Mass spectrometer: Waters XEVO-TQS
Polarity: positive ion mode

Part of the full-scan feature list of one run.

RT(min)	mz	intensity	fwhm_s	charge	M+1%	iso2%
0.96	536.845	1.5e7	14	-	-	-
0.96	834.098	1.4e7	8	-	-	-
0.96	831.410	1.4e7	15	-	-	-
0.96	751.338	1.3e7	4	-	-	-
0.96	537.037	1.3e7	10	-	-	-
0.96	750.506	1.3e7	4	-	-	-
0.96	834.354	1.2e7	5	-	-	-
0.98	798.767	2.3e7	25	-	-	-
0.98	799.151	2.1e7	23	-	-	-
0.98	799.407	1.9e7	20	-	-	-
0.98	535.693	1.9e7	103	-	-	-
0.98	800.687	1.7e7	14	-	-	-
0.98	800.623	1.6e7	15	-	-	-
0.98	750.698	1.6e7	17	-	-	-
0.98	801.263	1.5e7	13	-	-	-
0.98	538.126	1.4e7	12	-	-	-
0.98	801.199	1.4e7	12	-	-	-
1.00	371.116	2.1e7	32	-	-	-
1.00	611.289	1.9e7	101	-	-	-
1.00	750.890	1.7e7	15	-	-	-
1.00	751.082	1.7e7	14	-	-	-
1.00	537.421	1.6e7	8	-	-	-
1.00	750.826	1.6e7	15	-	-	-
1.00	751.146	1.6e7	16	-	-	-
1.00	750.570	1.4e7	14	-	-	-
1.00	751.274	1.2e7	7	-	-	-
1.02	611.033	2.3e7	113	-	-	-
1.02	610.521	2.2e7	102	-	-	-
1.02	610.585	2.2e7	110	-	-	-
1.02	536.013	1.9e7	98	-	-	-
1.02	535.565	1.8e7	98	-	-	-
1.02	535.821	1.8e7	101	-	-	-
1.02	833.842	1.8e7	11	-	-	-
1.02	687.075	1.6e7	22	-	-	-
1.02	750.634	1.5e7	7	-	-	-
1.02	371.436	1.3e7	5	-	-	-
1.04	610.713	2.2e7	110	-	-	-
1.04	611.993	2.0e7	109	-	-	-
1.04	371.052	2.0e7	39	-	-	-
1.04	261.136	1.9e7	7	-	-	-
1.04	261.072	1.8e7	5	-	-	-
1.04	370.988	1.7e7	42	-	-	-
1.04	760.555	1.7e7	31	-	-	-
1.04	261.008	1.6e7	5	-	-	-
1.04	751.210	1.5e7	15	-	-	-
1.04	686.947	1.5e7	9	-	-	-
1.05	611.097	2.3e7	111	-	-	-
1.05	144.939	2.1e7	49	-	-	-
1.05	611.161	2.1e7	107	-	-	-
1.05	144.619	1.9e7	27	-	-	-
1.05	349.095	1.9e7	5	-	-	-
1.05	261.264	1.6e7	4	-	-	-
1.05	349.031	1.6e7	8	-	-	-
1.05	349.223	1.6e7	8	-	-	-
1.05	348.967	1.5e7	4	-	-	-
1.05	686.627	1.5e7	13	-	-	-
1.05	348.839	1.5e7	5	-	-	-
1.05	370.796	1.5e7	7	-	-	-
1.05	503.111	1.3e7	7	-	-	-
1.07	145.067	2.4e7	50	-	-	-
1.07	144.811	2.4e7	56	-	-	-
1.07	145.003	2.4e7	52	-	-	-
1.07	144.875	2.2e7	54	-	-	-
1.07	535.885	2.1e7	104	-	-	-
1.07	611.865	2.1e7	107	-	-	-
1.07	610.649	2.0e7	109	-	-	-
1.07	612.185	2.0e7	80	-	-	-
1.07	304.732	1.6e7	5	-	-	-
1.07	370.924	1.6e7	8	-	-	-
1.07	687.139	1.3e7	10	-	-	-
1.09	485.700	3.5e7	8	-	-	-
1.09	487.941	3.3e7	11	-	-	-
1.09	516.746	3.2e7	8	-	-	-
1.09	570.195	3.2e7	13	-	-	-
1.09	488.005	3.2e7	9	-	-	-
1.09	570.131	3.2e7	19	-	-	-
1.09	488.325	3.1e7	8	-	-	-
1.09	570.067	3.1e7	17	-	-	-
1.09	488.197	2.8e7	8	-	-	-
1.09	570.643	2.8e7	13	-	-	-
1.09	542.286	2.8e7	76	-	-	-
1.09	542.350	2.7e7	72	-	-	-
1.09	570.835	2.5e7	25	-	-	-
1.09	513.673	2.5e7	4	-	-	-
1.09	542.030	2.5e7	71	-	-	-
1.09	570.771	2.4e7	14	-	-	-
1.09	570.707	2.4e7	46	-	-	-
1.09	541.966	2.4e7	84	-	-	-
1.09	516.810	2.4e7	7	-	-	-
1.09	145.131	2.3e7	59	-	-	-
1.09	542.542	2.3e7	80	-	-	-
1.09	488.709	2.2e7	5	-	-	-
1.09	569.939	2.2e7	7	-	-	-
1.09	570.899	2.1e7	11	-	-	-
1.09	610.905	2.1e7	108	-	-	-
1.09	542.670	2.1e7	12	-	-	-
1.09	541.902	2.0e7	10	-	-	-
1.09	571.347	2.0e7	7	-	-	-
1.09	611.801	1.9e7	101	-	-	-
1.09	571.539	1.9e7	7	-	-	-
1.09	535.757	1.9e7	110	-	-	-
1.09	571.155	1.9e7	7	-	-	-
1.09	571.411	1.8e7	4	-	-	-
1.09	571.603	1.8e7	7	-	-	-
1.09	570.963	1.7e7	4	-	-	-
1.09	542.734	1.7e7	4	-	-	-
1.09	611.609	1.7e7	97	-	-	-
1.09	535.629	1.7e7	95	-	-	-
1.09	611.545	1.7e7	90	-	-	-
1.11	570.259	3.6e7	17	-	-	-
1.11	570.387	3.6e7	13	-	-	-
1.11	570.451	3.5e7	15	-	-	-
1.11	457.663	3.5e7	9	-	-	-
1.11	570.515	3.5e7	12	-	-	-
1.11	570.579	3.2e7	29	-	-	-
1.11	460.608	3.2e7	9	-	-	-
1.11	460.672	3.2e7	7	-	-	-
1.11	542.222	3.2e7	15	-	-	-
1.11	488.517	3.0e7	7	-	-	-
1.11	542.478	3.0e7	31	-	-	-
1.11	542.414	2.9e7	34	-	-	-
1.11	488.261	2.9e7	10	-	-	-
1.11	488.453	2.7e7	8	-	-	-
1.11	570.003	2.7e7	42	-	-	-
1.11	488.133	2.7e7	9	-	-	-
1.11	542.158	2.6e7	71	-	-	-
1.11	488.389	2.6e7	10	-	-	-
1.11	542.094	2.6e7	102	-	-	-
1.11	488.069	2.5e7	14	-	-	-
1.11	542.606	2.5e7	10	-	-	-
1.11	488.581	2.4e7	9	-	-	-
1.11	144.747	2.2e7	47	-	-	-
1.11	488.645	2.2e7	4	-	-	-
1.11	144.683	2.0e7	32	-	-	-
1.11	571.475	1.9e7	10	-	-	-
1.11	571.027	1.8e7	4	-	-	-
1.11	686.563	1.6e7	13	-	-	-
1.11	686.819	1.4e7	17	-	-	-
1.13	402.419	3.1e7	35	-	-	-
1.13	402.548	2.5e7	12	-	-	-
1.13	401.907	2.5e7	32	-	-	-
1.13	144.555	1.6e7	26	-	-	-
1.15	402.227	3.4e7	13	-	-	-
1.15	402.355	3.2e7	10	-	-	-
1.15	402.483	3.1e7	13	-	-	-
1.15	402.291	3.0e7	13	-	-	-
1.15	402.099	3.0e7	8	-	-	-
1.15	402.035	3.0e7	14	-	-	-
1.15	402.163	3.0e7	14	-	-	-
1.15	401.971	2.7e7	21	-	-	-
1.15	401.843	2.3e7	4	-	-	-
1.15	571.091	1.7e7	5	-	-	-
1.16	326.241	3.5e7	11	-	-	-
1.16	326.369	3.3e7	15	-	-	-
1.16	326.498	3.2e7	23	-	-	-
1.16	326.305	3.2e7	24	-	-	-
1.16	326.177	2.9e7	14	-	-	-
1.16	326.049	2.9e7	9	-	-	-
1.16	326.433	2.8e7	24	-	-	-
1.16	326.113	2.8e7	22	-	-	-
1.16	326.561	2.7e7	34	-	-	-
1.16	325.985	2.6e7	11	-	-	-
1.16	325.921	2.4e7	9	-	-	-
1.16	326.626	2.3e7	12	-	-	-
1.16	611.353	1.9e7	95	-	-	-
1.16	612.249	1.7e7	67	-	-	-
1.16	325.857	1.7e7	7	-	-	-
1.16	389.233	1.6e7	5	-	-	-
1.18	387.824	3.6e7	57	-	-	-
1.18	362.730	3.0e7	98	-	-	-
1.18	388.656	2.9e7	57	-	-	-
1.18	268.306	2.9e7	82	-	-	-
1.18	387.760	2.6e7	61	-	-	-
1.18	388.720	2.5e7	43	-	-	-
1.18	268.498	2.1e7	121	-	-	-
1.18	388.784	1.8e7	8	-	-	-
1.18	389.169	1.7e7	8	-	-	-
1.20	268.434	2.5e7	92	-	-	-
1.22	612.313	1.4e7	24	-	-	-
1.24	239.882	3.2e7	103	-	-	-
1.24	240.522	3.0e7	67	-	-	-
1.24	334.756	2.8e7	73	-	-	-
1.24	239.818	2.8e7	88	-	-	-
1.24	240.586	2.1e7	48	-	-	-
1.26	239.754	2.1e7	91	-	-	-
1.26	334.820	1.8e7	11	-	-	-
1.27	305.692	1.8e7	111	-	-	-
1.27	833.778	1.5e7	33	-	-	-
1.29	331.555	2.3e7	28	-	-	-
1.29	611.417	1.7e7	93	-	-	-
1.29	611.481	1.7e7	95	-	-	-
1.31	609.433	2.0e7	106	-	-	-
1.31	346.086	1.5e7	4	-	-	-
1.33	611.929	1.9e7	102	-	-	-
1.33	611.673	1.8e7	85	-	-	-
1.35	833.522	1.5e7	49	-	-	-
1.35	833.906	1.5e7	12	-	-	-
1.35	488.453	1.4e7	12	-	-	-
1.36	611.225	1.9e7	108	-	-	-
1.36	611.737	1.8e7	91	-	-	-
